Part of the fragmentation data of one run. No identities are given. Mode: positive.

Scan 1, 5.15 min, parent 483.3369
 mass/charge       I(rel)
     107.094         5738
     123.095         6620
     133.105         7796
     158.838         6620
     195.076         7355
     224.133         6473
     231.122         5885
     239.148         6032
     257.002         5591
     277.238         6326
     281.126         7943
     295.229         6620
     331.198         7061
     342.200         6326
     355.210         7208
     423.257         6473
     431.282         5591
     437.129         5738
     439.129         5738
     449.294         5885
     481.210        10000
     481.249         6179

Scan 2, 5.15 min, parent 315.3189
 mass/charge       I(rel)
     113.091         8726
     117.838        10000
     139.120         8179
     145.105         7091
     175.145         6725
     181.083         8365
     189.124         9273
     199.872         4183
     205.094         8365
     231.047         9820
     241.158         5090
     253.213         4727
     254.245         7999
     255.253         5817
     258.164         8906
     273.082         3819
     279.190         8179
     281.258         5273
     297.301         8365
     298.277         6545
     312.123         9273
     313.211         5273

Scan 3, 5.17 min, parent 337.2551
 mass/charge       I(rel)
     123.011         8244
     133.077         6837
     146.902         7715
     210.265         4034
     245.124         8068
     247.013         4561
     257.075         4910
     275.165        10000
     292.173         8593
     295.191         5787
     312.123         6136
     320.953         4733
     321.171         8417
     335.184         6665
     335.216        10000
     335.269         9122
     335.351         2104

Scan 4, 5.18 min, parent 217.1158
 mass/charge       I(rel)
     123.110         6418
     151.057        10000
     170.985         6982
     174.992         7546
     176.028         6224
     177.007         7170
     177.102         9248
     197.086         3209
     208.126         2264
     215.085         6606

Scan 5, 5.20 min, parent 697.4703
 mass/charge       I(rel)
     175.082         6101
     183.099         8050
     187.129         6232
     214.141         6494
     228.269         6751
     237.057         5582
     237.109         5713
     275.211         5582
     295.226         7139
     321.199         7013
     332.231         7532
     336.303         7013
     336.766         8569
     339.126         5713
     451.204         7013
     493.600         5970
     510.207         6232
     582.106         6363
     635.275         5970
     672.927         8307
     681.414         5844
     695.384        10000

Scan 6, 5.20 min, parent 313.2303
 mass/charge       I(rel)
      89.066         7497
     113.040         9038
     123.982        10000
     131.046         7308
     131.996         7497
     138.085         7881
     161.050         9227
     202.999         8654
     221.033         8270
     221.116         7881
     223.207         3846
     225.096         7114
     251.010         7692
     251.074         7114
     270.183         7881
     277.212         9422
     284.268         8076
     293.287         8270
     296.286         6730
     305.124         7308
     311.129         5384
     311.229         8654

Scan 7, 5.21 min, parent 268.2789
 mass/charge       I(rel)
      93.075        10000
      95.051         7683
      95.084         8554
     125.092         6232
     135.119         3913
     153.163         7245
     155.068         5942
     172.997         7103
     187.107         2029
     193.196         6090
     208.066         5652
     209.095         7245
     217.072         7103
     223.183         3190
     226.933         1739
     227.095         7393
     227.920         6522
     228.098         6380
     231.928         6670
     233.163         4348
     251.212         6522
     251.238         2319

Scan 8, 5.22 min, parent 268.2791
 mass/charge       I(rel)
      98.880         8077
     114.107         7115
     115.080         9231
     123.111         7500
     149.131         9615
     175.142         7115
     182.062         8654
     185.778         6538
     188.023         6154
     196.179        10000
     207.060         7308
     207.100        10000
     208.149         7308
     209.081         9231
     223.142         6346
     229.217         8846
     233.233         9808
     236.138         9423
     238.250         8269
     238.275         9615
     250.254         8269
     266.236         5577

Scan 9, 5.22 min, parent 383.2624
 mass/charge       I(rel)
      99.078         3536
     133.098         3738
     155.892         3637
     164.052         5862
     189.127         3940
     192.851         1616
     200.075         4142
     221.116         3637
     256.074         4648
     265.769         1314
     307.182         6768
     315.158         2729
     318.960         3536
     329.213         3637
     342.245         2931
     348.250         3536
     366.209         2526
     374.893         3536
     375.167         4446
     381.118         3032
     381.149         4244
     381.263        10000

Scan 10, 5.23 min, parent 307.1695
 mass/charge       I(rel)
      95.088         5171
     107.084         4827
     125.095         5630
     130.112         3909
     153.023         4253
     179.099         4253
     209.055         4368
     221.110         5518
     249.110         4712
     255.202         3794
     263.201         4941
     266.951         3794
     271.198         4023
     273.188         5288
     282.322         5977
     286.092         4712
     287.228         5171
     291.014         5288
     291.196        10000
     300.177         4827
     305.117         4827
     305.153         6553

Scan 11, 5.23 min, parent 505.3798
 mass/charge       I(rel)
      85.012         4762
     157.122         5120
     161.101         5475
     186.865         5360
     195.099         5835
     200.109         7980
     214.106         5000
     225.084         5000
     237.081         6430
     255.272         6550
     265.001         5475
     305.215         6550
     309.170         5715
     317.182         4762
     325.210         5240
     334.666         7025
     355.270         6785
     366.239         5240
     451.332         5120
     503.293         7980
     503.338         9405
     505.377        10000

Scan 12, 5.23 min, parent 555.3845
 mass/charge       I(rel)
      98.104         4299
     109.064         4392
     147.114         4207
     189.226         3926
     199.144         3831
     201.183         4485
     213.120         4111
     215.152         6167
     227.122         6729
     245.155         4019
     267.989         5605
     308.065         4019
     328.993         3831
     357.182         4207
     363.164         4861
     512.254         4485
     515.367         4673
     519.314         4111
     537.345         4111
     540.329         4299
     553.291         6543
     553.343        10000

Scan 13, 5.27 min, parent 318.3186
 mass/charge       I(rel)
     137.027         4072
     137.060         2856
     177.086         3000
     208.833         4072
     227.113         2500
     237.222         3142
     245.236         2786
     250.765         3428
     254.284         3000
     259.304         3357
     261.040         2644
     265.247         5000
     275.122         3787
     278.984         3643
     280.265         3787
     281.089         3643
     282.281        10000
     299.088         3928
     300.293         5430
     311.189         3572
     316.218         3999
     316.289         3286

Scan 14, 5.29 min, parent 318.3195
 mass/charge       I(rel)
     166.177          713
     179.816          659
     184.195          672
     227.059          659
     236.931          726
     242.186          807
     252.272          954
     265.043          766
     265.253          672
     266.159          713
     272.294          699
     273.106          726
     276.315          874
     282.278         4235
     283.284         1587
     284.318          779
     300.146          739
     300.291        10000
     301.294         2594
     308.170          753
     316.264         1022
     316.317         1599

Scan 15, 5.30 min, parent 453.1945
 mass/charge       I(rel)
     115.080        10000
     148.050         6499
     164.914         6336
     204.013         7503
     233.008         8168
     240.091         6003
     254.110         8337
     273.106         6336
     273.171         7334
     295.150         7503
     297.134         9504
     317.214         8337
     336.190         7503
     359.126         5834
     368.165         6668
     388.105         8501
     392.106         6003
     397.980         7835
     423.151         8833
     442.233         7835
     451.226         6499
     451.310         6499

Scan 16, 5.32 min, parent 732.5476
 mass/charge       I(rel)
      77.018         1560
     177.052         1880
     182.925         1880
     198.962         1418
     222.961         1525
     248.965         1418
     266.945         1383
     293.147         1454
     304.180         1489
     316.321         1454
     318.140         1631
     318.301        10000
     319.304         1454
     438.199         1525
     473.324         1418
     502.246         1525
     512.696         1772
     549.262         1951
     619.387         1418
     645.030         1560
     718.423         1454
     730.397         1454

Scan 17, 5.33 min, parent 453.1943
 mass/charge       I(rel)
     136.025         8722
     209.095         9635
     212.937         7270
     233.084         8905
     241.122        10000
     247.210         8000
     257.024         5817
     279.204         6178
     305.138         6000
     331.228         9635
     393.209         8000
     398.714         9817
     409.209         7087
     415.323         9087
     417.305         5452
     422.664         9817
     434.268         7635
     435.268         5817
     436.377         8539
     450.365         5817
     451.241         8539
     451.266         7635

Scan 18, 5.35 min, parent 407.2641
 mass/charge       I(rel)
     135.003         6000
     145.024         6168
     169.091         7333
     211.091         6333
     240.100         6502
     243.029         7505
     246.856         8502
     279.187         7333
     292.755         6168
     293.171         5835
     335.220         6168
     344.934         7003
     349.144         6333
     364.159         5835
     369.200         6838
     374.253         6502
     375.679         6168
     376.687        10000
     382.685         7835
     391.256         5835
     405.214         5502
     405.281         9670

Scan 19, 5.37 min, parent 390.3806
 mass/charge       I(rel)
     119.046         7706
     135.003         7544
     149.017         9342
     199.057         8035
     201.081         6886
     232.079        10000
     264.236         7377
     272.990         5575
     284.302         7215
     285.305         8197
     315.175         6886
     330.734         6066
     343.165         7052
     344.143         6724
     345.185         8526
     357.298         7706
     363.669         9342
     370.233         6395
     372.242         5575
     373.276         5575
     388.167         5903
     388.274         8364

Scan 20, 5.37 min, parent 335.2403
 mass/charge       I(rel)
     123.037         5274
     123.117         7453
     126.973         8185
     157.196         4182
     182.048         6365
     186.827         7637
     212.139         4546
     221.133         6545
     232.003         7453
     243.261         5090
     253.146        10000
     283.808         2727
     286.907         1999
     288.163         8912
     289.224         6365
     333.142         8912
     333.196         6002
     333.727         8725

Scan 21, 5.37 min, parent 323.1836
 mass/charge       I(rel)
     106.073         2739
     115.054         3120
     116.049         2612
     123.040         2993
     134.068         3184
     142.079         2739
     146.068         2993
     147.080         2866
     151.079         2739
     176.083         2993
     177.165         3057
     189.073         2676
     205.068         2739
     216.102         2803
     240.078         2676
     242.973         2676
     244.175         3313
     247.228         2803
     259.175         5732
     277.182         3567
     291.140         2739
     321.201        10000

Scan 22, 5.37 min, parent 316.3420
 mass/charge       I(rel)
      95.088         5286
     106.087         5429
     141.089         4857
     149.066         7142
     151.106         4287
     182.906         6145
     185.103         8001
     205.057         6288
     234.986         4716
     255.151         6718
     269.274         5716
     274.014         4144
     279.157         4144
     279.233         5286
     281.223         6002
     282.281         5859
     283.275         5859
     300.282        10000
     300.956         4000
     301.291         4573
     314.162         6431
     314.321         6288

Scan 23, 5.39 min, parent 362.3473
 mass/charge       I(rel)
     137.027         1479
     175.071         2244
     199.248         1581
     216.790         1887
     220.102         1581
     233.087         2244
     247.100         2398
     262.869         1786
     278.280         1938
     295.105         1938
     301.129         1734
     301.184         2295
     306.289         2092
     308.299         1581
     323.178         1530
     323.206         2040
     326.304         2806
     339.162         2449
     344.315        10000
     345.321         1938
     356.208         2040
     360.314         2295

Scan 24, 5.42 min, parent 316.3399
 mass/charge       I(rel)
      81.966          882
     106.085         7060
     133.031         5295
     150.056         6912
     189.129         6326
     191.221         5000
     203.149         5884
     205.157         2795
     209.976         5884
     220.037        10000
     235.172         8828
     253.089         7207
     253.190          736
     258.893         8533
     275.204         7060
     278.937         8533
     281.937         4414
     293.129         4267
     300.280         5884
     301.229         6031
     314.179         5000

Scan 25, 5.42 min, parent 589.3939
 mass/charge       I(rel)
     137.062         5775
     151.074         7324
     175.076         8033
     203.103         7464
     206.053         6901
     227.011         6338
     278.871         6056
     290.081         7464
     316.158         7324
     316.923         6483
     353.861         6901
     401.253         7046
     415.237         8033
     457.260         6199
     466.278         5917
     471.126         6199
     471.238         6901
     504.209         6056
     571.358         6056
     574.983         8172
     587.356        10000
     587.401         8874

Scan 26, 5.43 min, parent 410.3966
 mass/charge       I(rel)
      97.954         8252
     121.105         8730
     155.105         6982
     177.131         7617
     178.936         6030
     206.195         6030
     229.114         6982
     233.226         7461
     239.129         7778
     279.217         8096
     304.314         7461
     315.302         6509
     330.275         6191
     336.054        10000
     347.188         6348
     355.127         6982
     358.318         7144
     363.247         7144
     370.264         6509
     375.208         6030
     375.235         6509
     383.678         6509

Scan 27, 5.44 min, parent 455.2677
 mass/charge       I(rel)
     134.048         6262
     161.131         4938
     203.078         6506
     211.062         5542
     226.160         5542
     245.140         4819
     258.199         5422
     277.209         5298
     315.189         5780
     335.172         6024
     339.155         7589
     356.099         5542
     369.200         5060
     375.212         5905
     395.122         4938
     395.244         5179
     412.788         6988
     413.259         8673
     419.034         4938
     435.282         5542
     453.168        10000
     453.234         7227

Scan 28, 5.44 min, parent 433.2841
 mass/charge       I(rel)
     123.871         5732
     146.061         5610
     148.035         5732
     178.139         5732
     188.056         5244
     222.031         5610
     237.152         5122
     238.155         5122
     250.034         4878
     265.140         5122
     296.184         5488
     299.195         6953
     348.807         5488
     364.147         5366
     370.226         5366
     371.237         5244
     373.903         5488
     405.269         5122
     416.179         4878
     426.727         6465
     430.394         5732
     431.254        10000

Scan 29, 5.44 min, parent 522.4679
 mass/charge       I(rel)
      93.067         4374
     151.074         5103
     156.073         5309
     167.037         3958
     211.169         3958
     228.134         4166
     231.171         4166
     251.133         5519
     268.302         4893
     269.137         4580
     279.164         4790
     286.183         5729
     289.140         4166
     321.674         4687
     333.208         4580
     348.201         5103
     384.990         5832
     437.787         6248
     481.245         4061
     495.339         4790
     519.319        10000
     520.366         4374

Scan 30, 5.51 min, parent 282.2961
 mass/charge       I(rel)
      94.890         5228
      97.064         5567
     105.069         3067
     135.121         5909
     188.941         2614
     198.210         4658
     213.224         1931
     224.207         5339
     226.256         4433
     249.220         3523
     252.266         5339
     253.270         4091
     257.838         4433
     264.266        10000
     265.233         4544
     266.223         3748
     266.256         4319
     277.845         3862
     277.991         4886

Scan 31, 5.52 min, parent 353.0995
 mass/charge       I(rel)
     105.071         7014
     136.120         6488
     149.061         7014
     160.984         7014
     175.137         8417
     187.121         7014
     193.083         7365
     217.039         5612
     231.210         4910
     243.078         8067
     253.188         4910
     289.780         6313
     303.045         5787
     310.220         6313
     311.125         4559
     311.150         5261
     314.007         5436
     314.197         5436
     335.223         5612
     351.214         8417
     351.290        10000

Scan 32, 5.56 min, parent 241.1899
 mass/charge       I(rel)
     103.118         2932
     121.011         3277
     135.119         6726
     161.027        10000
     195.146         6554
     197.111         6207
     207.134         9139
     221.036         6897
     225.156         7245

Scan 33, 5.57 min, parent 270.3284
 mass/charge       I(rel)
     125.095         7222
     128.948         7963
     146.885         5370
     158.190         5926
     167.004         5926
     176.013         9630
     183.141         6296
     213.079         7963
     219.111         8333
     225.159         4815
     227.083         4444
     229.214         8148
     230.134         8333
     232.001         5000
     250.957         6667
     251.203         7963
     252.150        10000
     267.159         6296
     268.130         4259
     268.312         7593

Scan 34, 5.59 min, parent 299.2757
 mass/charge       I(rel)
     113.057         3855
     121.103         4818
     147.890         5901
     153.129         6025
     211.169         4336
     239.228         5299
     245.050         3975
     247.244         5179
     252.128         6506
     252.270         4938
     253.246         4938
     254.259         5058
     257.944         6506
     266.272         3975
     269.703         6506
     281.249         5299
     282.283        10000
     283.279         5780
     284.217         4577
     285.164         6747
     286.133         7830
     295.226         3975

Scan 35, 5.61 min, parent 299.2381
 mass/charge       I(rel)
      96.943         4816
      97.100         5419
     111.123         5419
     117.963         3615
     128.984         4455
     158.191         4816
     192.111         5419
     200.131         5419
     209.115         4816
     210.124         5300
     217.189         5541
     222.197         4455
     228.868         4816
     257.235         3853
     261.160         4939
     264.881         3975
     280.226         4217
     282.269        10000
     282.292         5180
     283.225         4697
     283.292         5300
     284.291         4336

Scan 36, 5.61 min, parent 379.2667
 mass/charge       I(rel)
      92.118         5123
     128.061         5246
     149.100         4877
     151.006         5000
     156.141         5611
     205.168         5123
     209.157         5488
     241.115         5857
     249.143        10000
     250.176         4268
     255.746         5734
     267.150         5365
     269.154         6222
     284.184         7685
     296.160         5975
     311.126         5365
     321.282         4877
     327.399         5123
     333.244         4877
     352.220         7438
     377.219         5611
     377.245         7197

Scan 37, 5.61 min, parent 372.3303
 mass/charge       I(rel)
      95.082         2170
     141.037         1273
     162.112         2076
     171.107         2500
     203.033         2170
     205.094         2217
     253.929         1227
     255.005         2830
     255.232        10000
     255.323         1462
     256.231         3349
     265.143         1935
     266.149         1415
     297.205         1603
     310.294         2311
     311.124         3256
     313.123         1651
     313.228         2029
     315.246         1603
     352.403         2029
     365.166         2546
     366.731         1557

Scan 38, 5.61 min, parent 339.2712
 mass/charge       I(rel)
     106.049         1624
     119.083         1844
     123.040         1365
     137.023         1439
     143.084         1771
     144.993         2103
     147.080         2030
     162.097         1992
     167.109         1624
     221.030         1365
     244.981         1476
     267.169         1587
     293.331         1624
     300.167         1919
     305.114         1512
     317.186         1698
     321.303         1624
     331.191         1919
     337.069         1735
     337.104        10000
     337.195         2915
     337.232         1403

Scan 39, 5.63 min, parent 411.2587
 mass/charge       I(rel)
     115.044         7535
     163.077         6378
     177.057         5073
     202.161         8844
     203.919         5073
     241.177         4927
     246.125         7535
     257.043         6087
     296.184         8407
     299.057         7102
     306.168         5073
     321.210         6378
     345.048         7825
     350.150         5218
     351.189         7971
     366.182         5218
     368.184         5942
     394.323         5942
     408.401         5800
     409.196        10000
     409.250         6669
     409.435         5800

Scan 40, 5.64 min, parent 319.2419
 mass/charge       I(rel)
     161.998         3062
     171.178         2971
     177.110         4774
     195.121         3783
     199.156         3332
     209.988         3062
     217.127         3601
     229.043         2701
     241.161         5496
     255.161         3062
     259.939         5314
     265.150         4593
     282.248         4593
     282.746         2522
     299.175         4593
     299.250         3692
     300.156         2701
     316.342         3153
     317.068         3422
     317.180         3332
     317.222         5402
     317.325        10000

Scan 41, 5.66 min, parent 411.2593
 mass/charge       I(rel)
     179.144         8689
     211.108         7049
     215.001         5903
     227.164         9835
     233.002         7049
     265.104         6063
     279.197         6883
     291.976         5083
     317.214         7379
     345.122         8194
     349.011         5573
     352.033        10000
     367.715         7704
     375.178         8359
     378.326         5573
     382.662         9835
     395.237         9345
     408.694         8034
     409.203         8359
     409.234         7214
     409.264         6393
     409.311         5083

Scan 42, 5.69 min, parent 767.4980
 mass/charge       I(rel)
     151.072         6385
     207.025         6385
     233.072         8468
     280.986         5555
     297.168         5693
     306.178         5413
     343.324         5693
     353.229         5275
     354.239         6385
     379.012         6385
     427.233         6528
     462.108         5830
     474.298         6110
     641.260         7083
     643.287         6803
     652.639         5555
     677.379         6110
     701.408         5830
     719.736         5968
     721.344         6528
     728.460         6110
     765.444        10000

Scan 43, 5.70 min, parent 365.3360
 mass/charge       I(rel)
     135.103         6962
     184.103         1785
     185.144         7856
     187.151         6069
     193.006         6786
     203.132         8572
     226.747         5356
     228.955         5356
     235.133         4821
     259.172         6428
     285.124         8572
     297.202         5356
     305.204         5714
     311.164        10000
     319.198         7497
     323.167         8572
     325.192         6786
     329.263         7856
     348.209         6428
     349.309         6962
     360.212         5714
     363.210         6251

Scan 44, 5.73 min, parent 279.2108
 mass/charge       I(rel)
     131.003         5804
     152.983         3870
     169.101         2419
     171.094        10000
     188.088         7255
     236.159         5804
     245.230         3708
     256.128         8706
     277.185         5321
     277.258         6289

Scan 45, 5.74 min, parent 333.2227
 mass/charge       I(rel)
     120.956         6518
     197.122         8335
     207.028         5606
     227.008         3485
     248.087         4547
     267.159         5759
     276.278        10000
     277.142         7576
     294.200         5456
     296.677         5759
     297.806         5759
     315.194         6665
     331.100         4697
     331.177         5759

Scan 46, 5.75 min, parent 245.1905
 mass/charge       I(rel)
      95.087         1056
      97.105         1438
     107.085         1124
     110.057         1326
     115.037         1101
     117.070         1146
     125.098         2585
     126.098         1101
     132.101          899
     139.115          854
     153.091          899
     156.185          922
     164.980          989
     171.139          944
     172.142         1078
     194.044          989
     199.133        10000
     200.137         1011
     214.995         1034
     217.142         2180
     226.181         1101
     243.108          944

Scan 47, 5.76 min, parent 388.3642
 mass/charge       I(rel)
      98.975         2366
     115.082         2307
     123.112         2307
     147.070         2662
     149.017         2544
     158.963         2426
     167.109         2426
     177.118         2366
     226.052         2426
     227.089         2899
     231.077         3313
     235.756         2722
     245.978         2248
     260.186         3076
     269.249        10000
     270.255         4437
     307.234         2662
     310.294         2722
     345.192         3785
     373.237         2782
     376.713         2188
     386.330         6152

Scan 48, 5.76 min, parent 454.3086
 mass/charge       I(rel)
     102.092         1554
     120.091         1554
     199.023         1434
     205.901         1633
     213.166         2231
     243.087         1753
     255.233        10000
     256.243         1873
     261.185         1355
     270.985         1593
     340.120         1674
     343.117         1274
     347.106         2191
     360.170         1475
     375.324         1434
     385.165         1793
     395.327         1514
     408.698         1713
     414.978         1633
     417.800         1832
     430.179         1195
     451.260         1235

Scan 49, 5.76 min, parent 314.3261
 mass/charge       I(rel)
     107.088         5444
     130.996         3553
     142.937         4442
     149.058         2221
     187.107         3221
     224.860         5000
     238.010         3887
     253.143         4666
     255.065         2999
     271.152         1999
     277.212         3997
     278.293         4220
     295.140         3997
     295.220         4556
     295.697         2999
     296.296        10000
     297.243         4776
     297.287         3665
     299.191         4556
     299.253         3553
     310.213         5000
     312.186         2443

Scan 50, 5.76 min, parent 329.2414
 mass/charge       I(rel)
      81.950         3955
      90.089         2986
     133.105         3730
     143.108         2986
     167.104         2388
     237.078         2910
     237.854         3135
     255.234         2462
     267.157         8433
     268.158         7612
     269.709         2313
     271.203        10000
     272.209         3582
     287.018         3284
     288.176         3508
     289.150         2761
     292.197         2612
     304.283         3582
     309.205         3359
     313.178         2164
     327.211         3730
     327.273         2313

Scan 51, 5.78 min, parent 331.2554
 mass/charge       I(rel)
      99.908         1190
     105.073         1525
     121.050         1227
     127.870         2007
     137.088         2156
     145.139         2045
     182.957         1263
     223.091         1301
     240.124         1970
     271.080         1041
     271.204        10000
     271.283          818
     272.208         3904
     273.210         1338
     278.223         1934
     288.112         1710
     312.256         1041
     315.171          930
     317.220         1636
     329.162         1301
     329.213         1525
     329.263          706

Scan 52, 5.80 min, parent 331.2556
 mass/charge       I(rel)
     123.121          706
     137.132         2412
     213.207         1118
     213.242          471
     248.102         2588
     259.015         1118
     260.176         2588
     271.165         1588
     271.204        10000
     272.212         6587
     273.184         2705
     289.106         2177
     291.150         2705
     311.251         1941
     316.190         2000
     329.097         2294
     329.267         2883

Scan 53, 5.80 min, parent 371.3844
 mass/charge       I(rel)
     115.078          944
     123.115         1331
     189.971         1030
     203.186         1052
     216.058         1180
     237.108          987
     256.150          880
     268.165         1116
     279.230         1094
     282.278        10000
     283.281         3069
     289.157          773
     319.112          901
     319.251          815
     336.251          794
     352.305          901
     353.262          815
     355.247          880
     369.131         2339
     369.262          923
     369.288          751
     369.345         1073

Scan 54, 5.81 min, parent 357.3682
 mass/charge       I(rel)
      93.106         4782
     159.114         4238
     162.072         5758
     191.108         4454
     196.109         4129
     227.185         3910
     243.143         4782
     245.919         3910
     255.232         7170
     282.282        10000
     283.278         4889
     291.191         3910
     293.201         5651
     295.205         3910
     297.208         3803
     303.139         5214
     303.825         5107
     328.210         3803
     331.299         4670
     338.126         4129
     338.341         4782
     346.224         4782

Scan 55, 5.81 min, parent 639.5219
 mass/charge       I(rel)
     128.070         6102
     131.840         6755
     135.006         8183
     184.084         6496
     215.155         5456
     239.107         5585
     327.766         5326
     331.235         6755
     339.221         6237
     364.185         5456
     407.170         7531
     453.350         5326
     546.936         7531
     554.839         5844
     566.307         6884
     577.902         5714
     581.318         7143
     605.405         6102
     616.161         5714
     636.526         5844
     637.329        10000
     637.375         8054

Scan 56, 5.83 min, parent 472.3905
 mass/charge       I(rel)
     105.071         6272
     106.139         6443
     157.102        10000
     189.121         6782
     211.143         7121
     222.972         7289
     226.112         6950
     236.152         6443
     249.921         6443
     258.906         6782
     273.204         7460
     291.181         8644
     313.168         7121
     331.086         7966
     335.176         9832
     370.206         5765
     400.254         5933
     413.265         8477
     428.167         7121
     435.313         6782
     449.245         7799
     455.356         7289

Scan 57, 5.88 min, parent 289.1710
 mass/charge       I(rel)
     111.085         5239
     111.121         8097
     127.054         4127
     151.099         2700
     154.999         3810
     155.115         8254
     167.086         7462
     179.072         5716
     193.119         6985
     211.930         6190
     221.927         9366
     227.131         6508
     233.089         7462
     234.097         6190
     251.102         6825
     265.208         4604
     267.195         5873
     268.146         7776
     273.224        10000
     274.225         4444
     287.194         5556

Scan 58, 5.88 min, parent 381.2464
 mass/charge       I(rel)
      97.101         4347
     125.099         6374
     203.081         4782
     207.145         7389
     219.158         6519
     225.075         6084
     266.113         5508
     275.128         6664
     283.198         5649
     289.160         6084
     291.194         4637
     306.147         5939
     310.322         7099
     312.148         7970
     321.156         5939
     337.153         7970
     352.888         5073
     363.278         6374
     374.731        10000
     378.202         5649
     379.245         6954
     379.338         5073

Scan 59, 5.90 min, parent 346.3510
 mass/charge       I(rel)
     149.817         4787
     152.145         6901
     154.061         6337
     161.060         6198
     211.134         7322
     214.106         4646
     215.853         4928
     243.168         4928
     254.290         5208
     255.220         5634
     256.243         4505
     273.056         6475
     273.984         7040
     283.298         7465
     289.021         6337
     291.272         8025
     309.205         5069
     328.332        10000
     330.271         7040
     338.148         5916
     344.187         4646
     344.313         6757

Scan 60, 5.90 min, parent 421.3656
 mass/charge       I(rel)
     153.126         1465
     237.062         1538
     253.932         1685
     303.229         1575
     309.152         1538
     312.331         1758
     320.294         1575
     322.181         1685
     334.069         1611
     337.109         1611
     351.200         1611
     351.704         2271
     363.202         1575
     364.325         1501
     382.284         1794
     383.129         1648
     391.219         1465
     394.244         1611
     410.688         2014
     418.403         4248
     419.351         1758
     419.393        10000

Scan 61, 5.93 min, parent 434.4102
 mass/charge       I(rel)
     121.103         7078
     123.051         7229
     123.082         9076
     161.958         5076
     201.087         5999
     233.075         7536
     262.180         6461
     284.294         5076
     297.171         5999
     298.306        10000
     310.694         6616
     313.675         7691
     318.203         5231
     351.230         5537
     377.251         6923
     386.353         5231
     401.201         6768
     404.697         7691
     412.189         5999
     414.285         8463
     432.250         6923
     432.399         7536

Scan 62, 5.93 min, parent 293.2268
 mass/charge       I(rel)
      95.044         1037
     114.094         2371
     118.922         2666
     125.097         2814
     160.135        10000
     161.144         2518
     161.153         2889
     169.204         3111
     183.140         3852
     209.100         3408
     249.235         2740
     273.237         3482
     275.201         3111
     277.189         3037
     277.225         1777
     281.175         2592
     291.164         3186
     291.191         2297
     291.272         2666

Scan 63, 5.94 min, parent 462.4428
 mass/charge       I(rel)
     132.103         5632
     159.116         6619
     197.024         6197
     201.152        10000
     224.965         5494
     280.758         6339
     294.296         6619
     294.309         5916
     303.198         6054
     303.378         6477
     311.325         6619
     342.145         5774
     343.191         6477
     356.352         8875
     373.138         7322
     394.212         5632
     405.293         6339
     419.197         7184
     442.165         5916
     443.183         7042
     451.280         5916
     460.317         5774

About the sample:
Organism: Homo sapiens
Mass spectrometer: maXis
Material: skin swab
Method: electrospray ionization (positive), C18 reverse phase, maXis Impact
Clinical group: healthy
Extract: ethanol-water (1:1)
Dataset: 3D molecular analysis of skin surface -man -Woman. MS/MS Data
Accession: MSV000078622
